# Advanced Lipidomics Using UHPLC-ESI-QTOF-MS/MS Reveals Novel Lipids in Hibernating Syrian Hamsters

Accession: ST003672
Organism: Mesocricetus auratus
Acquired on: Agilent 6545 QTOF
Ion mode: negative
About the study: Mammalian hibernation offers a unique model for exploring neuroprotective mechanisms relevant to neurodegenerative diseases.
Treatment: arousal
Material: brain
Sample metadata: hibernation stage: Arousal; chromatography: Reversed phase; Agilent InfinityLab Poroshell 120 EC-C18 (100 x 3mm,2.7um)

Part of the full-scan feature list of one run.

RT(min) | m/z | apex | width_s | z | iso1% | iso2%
12.16 | 785.619 | 9.0e2 | 4 | - | - | -
12.16 | 884.715 | 8.5e2 | 2 | - | - | -
12.16 | 896.718 | 2.8e3 | 3 | 1 | 52 | -
12.16 | 694.633 | 2.5e3 | 3 | - | - | -
12.16 | 1004.766 | 2.1e3 | 2 | 1 | 48 | -
12.16 | 768.670 | 1.8e3 | 4 | 1 | 59 | -
12.16 | 771.644 | 1.7e3 | 6 | 1 | 52 | -
12.16 | 744.625 | 1.6e3 | 6 | - | - | -
12.16 | 240.968 | 1.5e3 | 84 | - | - | -
12.16 | 694.481 | 1.2e3 | 28 | - | - | -
12.16 | 696.624 | 8.9e2 | 5 | - | - | -
12.16 | 510.459 | 8.2e2 | 3 | - | - | -
12.16 | 715.018 | 7.5e2 | 3 | - | - | -
12.17 | 595.540 | 4.0e3 | 28 | - | - | -
12.17 | 924.674 | 2.1e3 | 4 | 1 | 58 | -
12.17 | 611.277 | 9.2e2 | 3 | - | - | -
12.17 | 741.636 | 7.9e2 | 3 | - | - | -
12.17 | 472.002 | 7.9e2 | 2 | - | - | -
12.17 | 481.026 | 7.4e2 | 2 | - | - | -
12.17 | 813.008 | 7.1e2 | 3 | - | - | -
12.18 | 638.608 | 3.7e3 | 3 | 1 | 43 | -
12.18 | 1034.709 | 3.1e3 | 3 | 1 | 57 | -
12.18 | 1030.782 | 2.9e3 | 3 | 1 | 73 | -
12.18 | 738.659 | 2.1e3 | 4 | 1 | 50 | -
12.18 | 1056.691 | 1.2e3 | 3 | - | - | -
12.18 | 974.688 | 9.2e2 | 3 | - | - | -
12.19 | 902.854 | 4.1e3 | 3 | 1 | 64 | 27
12.19 | 930.884 | 3.7e3 | 3 | 1 | 66 | 24
12.19 | 1006.782 | 3.3e3 | 3 | 1 | 70 | -
12.19 | 158.974 | 3.3e3 | 31 | - | - | -
12.19 | 726.540 | 3.2e3 | 3 | 1 | 55 | 109
12.19 | 701.601 | 1.5e3 | 4 | 1 | 52 | -
12.19 | 699.631 | 1.3e3 | 3 | - | - | -
12.19 | 736.643 | 1.3e3 | 3 | 1 | 63 | -
12.19 | 972.806 | 1.1e3 | 2 | 1 | 81 | -
12.19 | 674.585 | 9.4e2 | 2 | - | - | -
12.19 | 722.631 | 8.5e2 | 7 | - | - | -
12.19 | 101.002 | 7.6e2 | 3 | - | - | -
12.20 | 620.598 | 2.5e3 | 3 | 1 | 47 | -
12.20 | 715.616 | 1.7e3 | 3 | - | - | -
12.20 | 650.608 | 1.2e3 | 2 | - | - | -
12.20 | 688.597 | 1.0e3 | 2 | - | - | -
12.20 | 986.821 | 7.6e2 | 2 | - | - | -
12.20 | 664.623 | 7.6e2 | 2 | - | - | -
12.21 | 689.571 | 3.6e3 | 6 | 1 | 58 | -
12.21 | 854.708 | 3.4e3 | 4 | 1 | 57 | -
12.21 | 793.655 | 3.2e3 | 5 | 1 | 64 | -
12.21 | 746.637 | 1.8e3 | 4 | - | - | -
12.21 | 720.604 | 1.5e3 | 5 | - | - | -
12.21 | 742.652 | 1.4e3 | 7 | - | - | -
12.21 | 914.727 | 1.1e3 | 4 | - | - | -
12.21 | 892.607 | 8.7e2 | 8 | - | - | -
12.21 | 958.790 | 8.7e2 | 3 | - | - | -
12.21 | 714.612 | 7.9e2 | 2 | - | - | -
12.21 | 720.648 | 7.4e2 | 2 | - | - | -
12.21 | 946.672 | 1.6e3 | 2 | 1 | 57 | -
12.21 | 130.943 | 1.6e3 | 5 | - | - | -
12.21 | 1038.786 | 1.3e3 | 3 | 1 | 78 | -
12.21 | 713.605 | 1.0e3 | 2 | - | - | -
12.21 | 605.019 | 8.2e2 | 7 | - | - | -
12.22 | 1156.703 | 3.4e3 | 3 | 1 | 60 | -
12.22 | 1198.692 | 2.6e3 | 3 | - | - | -
12.22 | 988.675 | 2.6e3 | 2 | 1 | 69 | -
12.22 | 732.649 | 2.5e3 | 4 | 1 | 50 | -
12.22 | 960.643 | 2.3e3 | 3 | 1 | 65 | -
12.22 | 745.630 | 2.3e3 | 4 | - | - | -
12.22 | 1280.694 | 2.2e3 | 2 | 1 | 55 | -
12.22 | 908.625 | 1.9e3 | 3 | - | - | -
12.22 | 910.621 | 1.8e3 | 3 | - | - | -
12.22 | 1134.721 | 1.5e3 | 2 | 1 | 62 | -
12.22 | 607.564 | 1.3e3 | 14 | - | - | -
12.22 | 909.646 | 1.0e3 | 13 | - | - | -
12.22 | 796.567 | 8.5e2 | 3 | - | - | -
12.23 | 857.671 | 3.8e3 | 3 | 1 | 55 | 22
12.23 | 800.616 | 2.5e3 | 4 | 1 | 45 | -
12.23 | 826.633 | 1.9e3 | 3 | 1 | 56 | -
12.23 | 652.598 | 1.7e3 | 5 | - | - | -
12.23 | 1469.947 | 1.3e3 | 3 | 1 | 103 | -
12.23 | 860.654 | 1.3e3 | 2 | - | - | -
12.23 | 1040.802 | 1.0e3 | 2 | - | - | -
12.23 | 1116.690 | 1.0e3 | 2 | - | - | -
12.23 | 1112.963 | 9.6e2 | 2 | - | - | -
12.23 | 733.599 | 8.8e2 | 5 | - | - | -
12.23 | 1064.719 | 8.7e2 | 2 | - | - | -
12.23 | 677.543 | 8.3e2 | 6 | - | - | -
12.23 | 1084.932 | 7.5e2 | 2 | - | - | -
12.24 | 900.714 | 4.1e3 | 3 | 1 | 62 | -
12.24 | 903.688 | 3.9e3 | 3 | 1 | 58 | -
12.24 | 834.631 | 3.4e3 | 3 | 1 | 65 | -
12.24 | 396.392 | 3.3e3 | 33 | - | - | -
12.24 | 796.624 | 2.9e3 | 4 | 1 | 54 | -
12.24 | 982.715 | 2.3e3 | 3 | 1 | 52 | -
12.24 | 809.597 | 1.4e3 | 4 | - | - | -
12.24 | 653.592 | 1.0e3 | 3 | - | - | -
12.24 | 852.608 | 9.0e2 | 3 | - | - | -
12.24 | 922.692 | 8.2e2 | 3 | - | - | -
12.24 | 341.269 | 6.8e2 | 4 | - | - | -
12.25 | 770.605 | 3.0e3 | 4 | 1 | 49 | -
12.25 | 1026.773 | 8.4e2 | 3 | - | - | -
12.25 | 637.417 | 7.6e2 | 7 | - | - | -
12.26 | 579.535 | 2.0e3 | 17 | 1 | 44 | -
12.26 | 988.772 | 1.3e3 | 3 | - | - | -
12.26 | 1014.787 | 2.1e3 | 6 | 1 | 74 | -
12.26 | 118.040 | 7.5e2 | 46 | - | - | -
12.26 | 670.574 | 7.5e2 | 5 | - | - | -
12.26 | 767.627 | 7.1e2 | 3 | - | - | -
12.27 | 565.519 | 1.9e3 | 35 | - | - | -
12.27 | 928.700 | 1.2e3 | 5 | - | - | -
12.27 | 1056.796 | 7.8e2 | 2 | - | - | -
12.27 | 1545.975 | 7.5e2 | 3 | - | - | -
12.27 | 237.080 | 6.7e2 | 3 | - | - | -
12.28 | 954.722 | 3.0e3 | 2 | 1 | 61 | 29
12.28 | 581.529 | 1.9e3 | 3 | 1 | 47 | -
12.28 | 926.689 | 1.5e3 | 2 | - | - | -
12.28 | 938.757 | 1.4e3 | 2 | - | - | -
12.28 | 1036.723 | 1.1e3 | 2 | 1 | 98 | -
12.28 | 483.305 | 1.0e3 | 16 | - | - | -
12.28 | 669.572 | 8.6e2 | 3 | - | - | -
12.28 | 139.022 | 7.6e2 | 14 | - | - | -
12.28 | 501.270 | 7.4e2 | 40 | - | - | -
12.29 | 626.359 | 3.6e3 | 4 | 1 | 56 | -
12.29 | 964.772 | 2.9e3 | 3 | 1 | 70 | 29
12.29 | 902.687 | 1.6e3 | 5 | - | - | -
12.29 | 1495.959 | 1.1e3 | 7 | 1 | 101 | -
12.29 | 758.638 | 9.5e2 | 3 | - | - | -
12.30 | 990.788 | 2.2e3 | 4 | 1 | 61 | -
12.30 | 741.603 | 2.1e3 | 5 | 1 | 63 | -
12.30 | 648.629 | 1.3e3 | 2 | - | - | -
12.30 | 731.611 | 7.8e2 | 3 | - | - | -
12.30 | 119.946 | 7.3e2 | 7 | - | - | -
12.30 | 305.056 | 7.2e2 | 5 | - | - | -
12.30 | 899.683 | 7.2e2 | 2 | - | - | -
12.31 | 685.609 | 4.0e3 | 3 | 1 | 65 | 22
12.31 | 762.621 | 3.1e3 | 3 | 1 | 52 | -
12.31 | 884.717 | 1.5e3 | 3 | - | - | -
12.31 | 658.589 | 1.1e3 | 3 | - | - | -
12.31 | 736.606 | 9.4e2 | 2 | - | - | -
12.31 | 984.687 | 8.6e2 | 3 | - | - | -
12.31 | 782.685 | 8.4e2 | 2 | - | - | -
12.31 | 139.006 | 7.0e2 | 4 | - | - | -
12.31 | 691.545 | 2.1e3 | 4 | 1 | 40 | 43
12.31 | 1521.972 | 9.0e2 | 5 | 1 | 115 | -
12.31 | 446.965 | 7.2e2 | 3 | - | - | -
12.31 | 1544.962 | 6.8e2 | 2 | - | - | -
12.32 | 752.676 | 3.9e3 | 4 | 1 | 56 | 18
12.32 | 755.651 | 1.5e3 | 4 | 1 | 64 | -
12.32 | 754.568 | 1.0e3 | 90 | - | - | -
12.32 | 549.524 | 7.7e2 | 10 | - | - | -
12.32 | 1445.946 | 7.1e2 | 5 | - | - | -
12.33 | 723.625 | 4.5e3 | 3 | - | - | -
12.33 | 729.634 | 4.0e3 | 4 | 1 | 45 | -
12.33 | 696.606 | 2.9e3 | 3 | - | - | -
12.33 | 774.621 | 1.5e3 | 3 | - | - | -
12.33 | 565.438 | 1.0e3 | 8 | - | - | -
12.33 | 259.998 | 7.5e2 | 4 | - | - | -
12.33 | 610.969 | 7.1e2 | 4 | - | - | -
12.33 | 806.646 | 7.1e2 | 2 | - | - | -
12.34 | 670.590 | 4.1e3 | 3 | 1 | 51 | 36
12.34 | 724.639 | 3.5e3 | 4 | 1 | 37 | -
12.34 | 702.614 | 2.5e3 | 4 | 1 | 54 | 42
12.34 | 664.623 | 2.4e3 | 3 | 1 | 49 | -
12.34 | 1471.960 | 2.1e3 | 5 | 1 | 84 | -
12.34 | 700.601 | 1.9e3 | 3 | 1 | 51 | -
12.34 | 728.629 | 1.8e3 | 5 | - | - | -
12.34 | 666.637 | 1.6e3 | 4 | - | - | -
12.34 | 1493.944 | 1.3e3 | 3 | 1 | 80 | -
12.34 | 734.665 | 1.2e3 | 3 | - | - | -
12.34 | 1032.799 | 1.1e3 | 2 | - | - | -
12.34 | 325.149 | 1.0e3 | 30 | - | - | -
12.35 | 748.606 | 2.8e3 | 3 | 1 | 38 | -
12.35 | 779.635 | 2.4e3 | 11 | - | - | -
12.35 | 780.635 | 2.2e3 | 5 | 1 | 52 | -
12.35 | 878.684 | 1.9e3 | 3 | 1 | 65 | 56
12.35 | 656.556 | 6.9e2 | 15 | - | - | -
12.35 | 169.085 | 6.8e2 | 5 | - | - | -
12.36 | 829.583 | 4.0e3 | 42 | - | - | -
12.36 | 727.618 | 2.0e3 | 4 | - | - | -
12.36 | 902.728 | 1.6e3 | 3 | 1 | 52 | -
12.36 | 732.626 | 1.4e3 | 4 | 1 | 43 | 42
12.36 | 759.643 | 1.4e3 | 5 | 1 | 59 | -
12.36 | 831.587 | 1.3e3 | 42 | - | - | -
12.36 | 905.703 | 1.0e3 | 2 | - | - | -
12.36 | 796.566 | 7.9e2 | 43 | - | - | -
12.36 | 494.339 | 6.8e2 | 12 | - | - | -
12.36 | 810.638 | 3.3e3 | 4 | 1 | 52 | 16
12.36 | 287.993 | 3.0e3 | 366 | - | - | -
12.36 | 890.687 | 2.5e3 | 4 | - | - | -
12.36 | 866.622 | 2.2e3 | 4 | 1 | 64 | -
12.36 | 914.728 | 1.6e3 | 3 | 1 | 75 | -
12.36 | 917.704 | 1.4e3 | 3 | - | - | -
12.36 | 1008.800 | 8.1e2 | 2 | - | - | -
12.36 | 790.628 | 7.1e2 | 9 | - | - | -
12.36 | 563.541 | 6.7e2 | 5 | - | - | -
12.37 | 1497.978 | 2.0e3 | 4 | 1 | 92 | 59
12.37 | 621.581 | 1.6e3 | 12 | 1 | 50 | -
12.37 | 758.608 | 1.5e3 | 3 | - | - | -
12.37 | 892.685 | 1.4e3 | 3 | - | - | -
12.37 | 1421.947 | 1.3e3 | 3 | 1 | 62 | -
12.37 | 948.626 | 1.3e3 | 4 | - | - | -
12.37 | 759.611 | 1.2e3 | 3 | - | - | -
